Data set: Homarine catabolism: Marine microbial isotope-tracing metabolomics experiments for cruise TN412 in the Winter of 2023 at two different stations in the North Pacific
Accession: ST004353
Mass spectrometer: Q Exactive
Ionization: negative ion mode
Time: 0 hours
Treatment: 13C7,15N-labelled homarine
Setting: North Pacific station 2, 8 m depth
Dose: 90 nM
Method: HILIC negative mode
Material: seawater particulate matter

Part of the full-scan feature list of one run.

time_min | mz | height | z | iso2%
10.45 | 226.809 | 1.4e5 | - | -
10.45 | 172.841 | 1.1e5 | - | -
10.45 | 228.806 | 7.0e4 | - | -
10.45 | 188.847 | 6.1e4 | - | -
10.45 | 286.912 | 5.7e4 | - | -
10.45 | 134.864 | 4.4e4 | - | -
10.47 | 188.879 | 1.2e5 | - | -
10.47 | 208.843 | 8.3e4 | - | -
10.47 | 330.919 | 5.6e4 | - | -
10.47 | 150.886 | 4.6e4 | - | -
10.48 | 61.018 | 2.1e5 | - | -
10.48 | 222.815 | 8.5e4 | - | -
10.48 | 143.045 | 8.3e4 | - | -
10.48 | 190.877 | 5.5e4 | - | -
10.48 | 211.912 | 4.5e4 | - | -
10.50 | 61.017 | 4.3e5 | - | -
10.50 | 159.905 | 1.6e5 | - | -
10.50 | 76.987 | 1.1e5 | - | -
10.50 | 186.882 | 1.0e5 | - | -
10.50 | 61.002 | 9.7e4 | - | -
10.50 | 232.925 | 5.4e4 | - | -
10.50 | 282.771 | 5.2e4 | - | -
10.50 | 284.768 | 5.2e4 | - | -
10.50 | 130.809 | 4.7e4 | - | -
10.50 | 269.115 | 4.5e4 | - | -
10.51 | 108.019 | 1.4e5 | - | -
10.51 | 196.064 | 8.5e4 | - | -
10.51 | 127.050 | 7.9e4 | - | -
10.51 | 214.859 | 7.6e4 | - | -
10.51 | 140.046 | 5.8e4 | - | -
10.51 | 312.909 | 5.4e4 | - | -
10.51 | 186.850 | 4.3e4 | - | -
10.53 | 156.056 | 5.6e4 | - | -
10.54 | 216.856 | 4.1e4 | - | -
10.56 | 159.067 | 2.1e5 | - | -
10.56 | 188.057 | 5.6e4 | - | -
10.56 | 180.044 | 5.5e4 | - | -
10.56 | 61.027 | 5.0e4 | - | -
10.56 | 135.067 | 4.2e4 | - | -
10.58 | 133.886 | 4.4e5 | - | -
